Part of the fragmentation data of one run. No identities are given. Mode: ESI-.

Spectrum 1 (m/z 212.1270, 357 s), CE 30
peak_mz = 92.0489 136.0421 140.9998 146.0959 148.1116 156.0108
Rel. Int. = 29.4 24.5 35.9 51.4 100.0 21.2

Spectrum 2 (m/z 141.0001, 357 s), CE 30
peak_mz = 107.4005 118.0118
Rel. Int. = 85.4 100.0

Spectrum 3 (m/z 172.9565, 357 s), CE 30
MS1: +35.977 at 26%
peak_mz = 154.9458 172.9564
Rel. Int. = 100.0 19.7

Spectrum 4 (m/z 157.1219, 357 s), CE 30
peak_mz = 75.0071 83.0467 92.0489 93.0527 98.9376 113.9247 157.1218
Rel. Int. = 6.0 2.5 3.1 9.1 6.2 58.9 100.0

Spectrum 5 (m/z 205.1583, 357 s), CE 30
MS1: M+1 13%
peak_mz = 107.0462 107.8948 184.0945 205.1585
Rel. Int. = 1.8 1.5 1.5 100.0

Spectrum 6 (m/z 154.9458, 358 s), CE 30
peak_mz = 72.9914 114.3036 154.9458
Rel. Int. = 6.1 1.1 100.0

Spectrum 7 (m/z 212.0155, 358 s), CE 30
peak_mz = 92.0490 134.0265 136.0420 140.9998 146.0959 148.1116 156.0109
Rel. Int. = 29.0 5.6 20.6 32.9 46.7 100.0 21.2

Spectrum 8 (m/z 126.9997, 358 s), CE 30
peak_mz = 102.1851
Rel. Int. = 100.0

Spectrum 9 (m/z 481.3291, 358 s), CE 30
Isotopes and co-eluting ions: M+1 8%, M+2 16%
peak_mz = 203.0064 203.0249
Rel. Int. = 100.0 97.7

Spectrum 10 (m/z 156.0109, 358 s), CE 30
peak_mz = 78.9716 79.9794 88.9386 92.0490 156.0110
Rel. Int. = 1.8 2.1 0.9 44.7 100.0

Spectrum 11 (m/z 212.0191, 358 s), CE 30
peak_mz = 92.0490 134.0267 136.0421 140.9998 146.0959 148.1116 156.0108
Rel. Int. = 30.3 6.9 22.8 35.9 47.5 100.0 24.4

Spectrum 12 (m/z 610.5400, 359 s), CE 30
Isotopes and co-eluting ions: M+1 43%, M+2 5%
peak_mz = 201.1648 237.2211 251.2373 263.2381 268.2643 269.2473 294.2792 310.2733 502.4976 518.4919 520.5104 550.5181 550.6174
Rel. Int. = 2.2 15.1 13.4 9.1 12.2 5.6 52.3 9.5 8.0 6.0 9.9 100.0 2.8

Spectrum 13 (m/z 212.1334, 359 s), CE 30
peak_mz = 92.0490 134.0264 136.0423 140.9999 146.0960 148.1116 156.0110
Rel. Int. = 33.1 6.0 23.9 36.9 41.7 100.0 20.4

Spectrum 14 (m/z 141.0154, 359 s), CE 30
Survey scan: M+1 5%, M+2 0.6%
peak_mz = 72.8135 108.2600 108.3426 113.5507 118.4984
Rel. Int. = 84.4 100.0 85.2 88.0 87.7

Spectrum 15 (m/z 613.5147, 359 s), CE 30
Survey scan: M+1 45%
peak_mz = 95.9645 103.9905 110.8655 304.2195 420.1406
Rel. Int. = 57.0 53.6 58.0 100.0 62.2

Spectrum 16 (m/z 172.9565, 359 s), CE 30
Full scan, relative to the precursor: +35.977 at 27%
peak_mz = 76.9683 154.9458 172.9564
Rel. Int. = 2.3 100.0 19.1

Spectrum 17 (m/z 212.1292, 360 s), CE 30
peak_mz = 92.0490 93.0329 134.0266 136.0423 140.9999 146.0959 148.1115 156.0111
Rel. Int. = 34.4 4.6 5.3 23.1 35.9 49.7 100.0 21.9

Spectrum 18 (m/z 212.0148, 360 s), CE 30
peak_mz = 92.0489 134.0261 136.0422 140.9999 146.0958 148.1116 156.0110
Rel. Int. = 33.4 8.4 24.7 34.2 53.4 100.0 22.4

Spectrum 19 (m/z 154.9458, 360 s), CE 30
peak_mz = 72.9915 80.1385 108.5768 128.1796 141.4362 154.9458
Rel. Int. = 1.8 1.2 1.2 1.3 1.2 100.0

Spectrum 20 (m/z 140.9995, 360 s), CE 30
peak_mz = 72.1583 91.1949 95.8389 135.0896
Rel. Int. = 85.0 76.5 100.0 82.9

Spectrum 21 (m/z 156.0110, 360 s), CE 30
peak_mz = 78.9718 79.9795 92.0490 156.0109
Rel. Int. = 1.6 1.2 46.4 100.0

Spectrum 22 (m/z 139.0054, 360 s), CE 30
peak_mz = 79.6404 96.9586 111.2727 139.0057
Rel. Int. = 6.8 100.0 6.5 24.4

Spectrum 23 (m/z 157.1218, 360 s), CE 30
peak_mz = 70.0241 71.0496 75.0073 93.0525 96.9749 98.9377 113.0960 113.9246 157.1218
Rel. Int. = 2.6 2.1 5.0 9.1 2.9 9.8 2.7 57.2 100.0

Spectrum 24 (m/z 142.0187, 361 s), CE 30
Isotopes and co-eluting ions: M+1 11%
peak_mz = 134.8778 135.5371
Rel. Int. = 100.0 93.6

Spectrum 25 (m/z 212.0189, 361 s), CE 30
peak_mz = 92.0490 134.0265 136.0423 140.9999 146.0959 148.1116 156.0110
Rel. Int. = 32.1 4.9 21.4 32.5 47.1 100.0 24.3

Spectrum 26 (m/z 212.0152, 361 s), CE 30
peak_mz = 92.0490 134.0266 136.0423 140.9998 146.0959 148.1116 156.0109
Rel. Int. = 30.5 4.8 25.2 38.8 43.0 100.0 22.3

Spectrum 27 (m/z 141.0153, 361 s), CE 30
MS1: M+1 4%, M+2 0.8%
peak_mz = 79.0496 99.0860 137.8695 141.0170
Rel. Int. = 91.0 94.2 88.7 100.0

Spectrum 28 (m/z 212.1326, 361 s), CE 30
peak_mz = 92.0490 134.0266 136.0421 140.9998 146.0959 148.1116 156.0109
Rel. Int. = 27.8 5.6 24.7 34.8 54.1 100.0 23.8

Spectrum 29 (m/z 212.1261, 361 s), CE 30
peak_mz = 92.0489 134.0266 136.0422 141.0000 146.0959 148.1116 156.0109
Rel. Int. = 32.3 5.6 24.4 34.4 50.3 100.0 23.1

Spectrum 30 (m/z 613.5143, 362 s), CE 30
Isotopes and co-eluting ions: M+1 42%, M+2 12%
peak_mz = 82.8721 95.1324 132.0956 295.2830 296.2853 481.2970 552.5286 553.5267
Rel. Int. = 7.6 8.1 8.7 14.8 15.1 12.1 14.0 100.0

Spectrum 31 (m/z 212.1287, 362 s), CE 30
peak_mz = 92.0489 136.0423 140.9997 146.0959 148.1116 156.0111
Rel. Int. = 32.7 25.8 33.1 52.1 100.0 18.9

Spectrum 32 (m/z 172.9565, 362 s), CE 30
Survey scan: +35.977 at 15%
peak_mz = 154.9458 172.9564
Rel. Int. = 100.0 17.8

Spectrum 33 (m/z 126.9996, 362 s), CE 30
peak_mz = 83.3264
Rel. Int. = 100.0

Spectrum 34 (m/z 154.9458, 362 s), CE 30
peak_mz = 72.9916 87.3593 112.7145 142.6380 147.2983 154.9458
Rel. Int. = 2.0 1.4 1.3 1.2 1.3 100.0

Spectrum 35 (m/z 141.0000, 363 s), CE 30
peak_mz = 82.9624 115.0928
Rel. Int. = 82.4 100.0

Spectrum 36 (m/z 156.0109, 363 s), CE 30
peak_mz = 78.9718 79.9793 92.0490 156.0109
Rel. Int. = 1.9 3.5 42.7 100.0

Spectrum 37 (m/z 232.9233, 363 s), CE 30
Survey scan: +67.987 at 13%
peak_mz = 126.9993 154.9462 172.9563 214.9129 232.9235
Rel. Int. = 2.2 6.8 6.1 67.5 100.0

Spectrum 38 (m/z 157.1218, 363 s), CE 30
peak_mz = 75.0073 89.0231 93.0523 96.9747 98.9376 113.0954 113.9246 119.0096 139.0740 155.0115 157.1217
Rel. Int. = 4.5 2.3 10.2 3.0 16.9 2.8 61.0 2.4 2.7 2.4 100.0

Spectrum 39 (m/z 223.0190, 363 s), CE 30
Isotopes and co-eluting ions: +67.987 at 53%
peak_mz = 74.1991 131.1114 141.0152
Rel. Int. = 3.7 4.4 100.0

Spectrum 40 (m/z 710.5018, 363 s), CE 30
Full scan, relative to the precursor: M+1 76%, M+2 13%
peak_mz = 90.9467 100.9318 115.9191 158.9739 250.8450 343.0745 389.7794
Rel. Int. = 4.5 20.4 100.0 38.2 5.4 4.5 6.7

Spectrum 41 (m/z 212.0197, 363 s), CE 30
peak_mz = 92.0490 134.0265 136.0421 140.9998 146.0960 148.1116 156.0110
Rel. Int. = 35.6 6.5 24.6 29.4 52.7 100.0 24.0

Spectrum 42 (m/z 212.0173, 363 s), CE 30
peak_mz = 92.0490 134.0267 136.0420 140.9999 146.0959 148.1116 156.0110
Rel. Int. = 26.6 4.8 23.4 34.6 42.6 100.0 21.4

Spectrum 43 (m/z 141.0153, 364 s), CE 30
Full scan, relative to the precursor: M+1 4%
peak_mz = 79.3233 85.8338 93.1909 100.4254 105.0176
Rel. Int. = 87.9 74.3 100.0 70.3 83.1

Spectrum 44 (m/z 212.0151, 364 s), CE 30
peak_mz = 92.0489 136.0421 140.9998 146.0960 148.1116 156.0109
Rel. Int. = 31.5 25.3 36.7 51.0 100.0 19.6

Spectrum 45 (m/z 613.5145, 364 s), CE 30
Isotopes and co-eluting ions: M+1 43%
peak_mz = 96.9068 194.7946 201.1610 308.1671 353.1347 481.3003 504.8998 553.5260
Rel. Int. = 53.1 51.1 54.7 51.3 73.4 62.1 57.4 100.0

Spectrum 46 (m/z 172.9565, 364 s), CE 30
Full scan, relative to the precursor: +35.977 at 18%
peak_mz = 154.9458 172.9564
Rel. Int. = 100.0 19.4

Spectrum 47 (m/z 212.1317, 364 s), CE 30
peak_mz = 92.0490 134.0269 136.0422 140.9999 146.0959 148.1116 156.0111
Rel. Int. = 31.5 5.8 20.7 32.1 51.2 100.0 20.6

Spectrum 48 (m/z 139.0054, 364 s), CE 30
peak_mz = 72.2456 96.9585 134.5145 139.0057
Rel. Int. = 3.6 100.0 4.5 26.9

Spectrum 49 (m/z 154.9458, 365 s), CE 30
peak_mz = 72.9913 83.6953 94.6014 98.5197 132.2784 154.9458
Rel. Int. = 2.8 1.2 1.1 1.0 1.3 100.0

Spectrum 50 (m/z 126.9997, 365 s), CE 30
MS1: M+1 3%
peak_mz = 71.3800 74.7853 77.2859 99.9961
Rel. Int. = 72.9 71.3 74.9 100.0

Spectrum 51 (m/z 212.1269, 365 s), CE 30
peak_mz = 92.0489 134.0262 136.0422 140.9998 146.0959 148.1116 156.0110
Rel. Int. = 30.9 4.9 25.5 34.0 46.3 100.0 22.2

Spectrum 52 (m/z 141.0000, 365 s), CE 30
peak_mz = 71.5595 77.0515 99.4363 100.3593 100.3755 103.0914 118.5756
Rel. Int. = 81.6 84.1 82.9 83.0 81.5 82.0 100.0

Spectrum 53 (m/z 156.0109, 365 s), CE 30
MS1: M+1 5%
peak_mz = 78.9717 79.9795 92.0490 156.0109
Rel. Int. = 3.6 1.2 47.3 100.0

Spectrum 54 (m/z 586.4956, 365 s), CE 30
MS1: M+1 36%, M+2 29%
peak_mz = 75.8067 79.4464 103.5109 139.0456 203.7497 380.6858 437.3214
Rel. Int. = 91.8 98.3 86.6 100.0 96.8 91.4 88.1

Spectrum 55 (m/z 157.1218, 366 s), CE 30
peak_mz = 75.0071 89.0232 98.9374 113.0947 113.9246 157.1219
Rel. Int. = 10.3 3.0 16.4 3.7 61.3 100.0

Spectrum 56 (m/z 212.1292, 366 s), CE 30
peak_mz = 92.0490 136.0423 140.9999 146.0959 148.1116 156.0110
Rel. Int. = 33.1 26.2 36.6 49.6 100.0 20.9

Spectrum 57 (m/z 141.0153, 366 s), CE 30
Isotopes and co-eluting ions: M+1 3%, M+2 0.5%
peak_mz = 72.1074
Rel. Int. = 100.0

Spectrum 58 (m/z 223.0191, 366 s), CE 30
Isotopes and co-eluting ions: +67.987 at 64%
peak_mz = 116.9704 141.0154 182.0799
Rel. Int. = 7.2 100.0 5.2

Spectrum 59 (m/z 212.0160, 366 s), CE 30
peak_mz = 92.0490 136.0422 141.0000 146.0959 148.1116 156.0109
Rel. Int. = 34.1 24.5 32.8 51.0 100.0 24.0

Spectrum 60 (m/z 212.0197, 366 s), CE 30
peak_mz = 92.0489 134.0266 136.0420 141.0000 146.0959 148.1116 156.0108
Rel. Int. = 30.2 4.8 24.2 32.4 46.6 100.0 23.5

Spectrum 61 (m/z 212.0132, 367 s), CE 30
peak_mz = 92.0490 134.0267 136.0421 140.9999 146.0959 148.1116 156.0109
Rel. Int. = 29.7 5.2 21.6 36.8 48.8 100.0 20.3

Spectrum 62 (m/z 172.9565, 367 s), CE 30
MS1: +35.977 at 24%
peak_mz = 76.9685 154.9458 172.9564
Rel. Int. = 2.1 100.0 19.9

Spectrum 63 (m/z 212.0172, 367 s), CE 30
peak_mz = 92.0489 134.0263 136.0420 140.9998 146.0959 148.1116 156.0111
Rel. Int. = 29.5 4.9 20.9 28.6 40.9 100.0 20.2

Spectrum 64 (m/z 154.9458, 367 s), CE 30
peak_mz = 72.9915 106.6829 109.1570 126.1732 135.5543 154.9458
Rel. Int. = 4.5 1.2 1.1 1.0 1.1 100.0

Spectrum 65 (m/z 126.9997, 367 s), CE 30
peak_mz = 80.9456 87.8056
Rel. Int. = 84.4 100.0

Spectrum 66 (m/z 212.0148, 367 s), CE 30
peak_mz = 92.0489 134.0266 136.0421 140.9999 146.0959 148.1116 156.0109
Rel. Int. = 29.8 4.5 22.8 32.7 43.3 100.0 21.3

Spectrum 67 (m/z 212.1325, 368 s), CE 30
peak_mz = 92.0490 134.0265 136.0423 141.0000 146.0959 148.1116 156.0109
Rel. Int. = 29.3 4.7 23.0 33.5 43.6 100.0 20.2

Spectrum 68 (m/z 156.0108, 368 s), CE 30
peak_mz = 78.9715 79.9795 92.0489 156.0110
Rel. Int. = 1.8 4.1 48.8 100.0

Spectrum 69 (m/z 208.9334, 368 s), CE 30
peak_mz = 76.9688 126.9994 154.9467 172.9564 191.0551
Rel. Int. = 12.5 100.0 12.7 19.9 19.6

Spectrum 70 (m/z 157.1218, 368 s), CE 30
peak_mz = 75.0073 93.0524 96.9751 98.9379 113.9248 114.0759 157.1218
Rel. Int. = 14.5 5.2 3.4 12.3 64.1 2.6 100.0

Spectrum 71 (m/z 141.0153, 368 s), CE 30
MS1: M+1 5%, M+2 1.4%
peak_mz = 78.3323 80.3863 88.4190 134.5093
Rel. Int. = 87.6 93.5 95.5 100.0

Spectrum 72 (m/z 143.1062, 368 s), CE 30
peak_mz = 110.4219 115.9253 118.2164 143.1067
Rel. Int. = 18.6 18.8 18.0 100.0

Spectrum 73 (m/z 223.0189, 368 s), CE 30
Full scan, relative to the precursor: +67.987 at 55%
peak_mz = 119.4570 141.0154 144.4667
Rel. Int. = 4.1 100.0 5.2

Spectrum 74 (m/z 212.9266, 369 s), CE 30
peak_mz = 92.0490 93.0523 136.0427 137.0460 140.9997 142.0032 147.0994 148.1116 149.1151 156.0107 157.0141
Rel. Int. = 15.6 19.4 12.0 11.4 17.8 20.9 45.6 8.2 100.0 8.5 15.1

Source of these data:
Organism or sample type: Homo sapiens
Instrument: Thermo Q Exactive Plus Orbitrap
Time: time point 19
Method: CSH, negative mode
Material: jejunum lumen supernatant
Run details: factor: Time point 19
Project: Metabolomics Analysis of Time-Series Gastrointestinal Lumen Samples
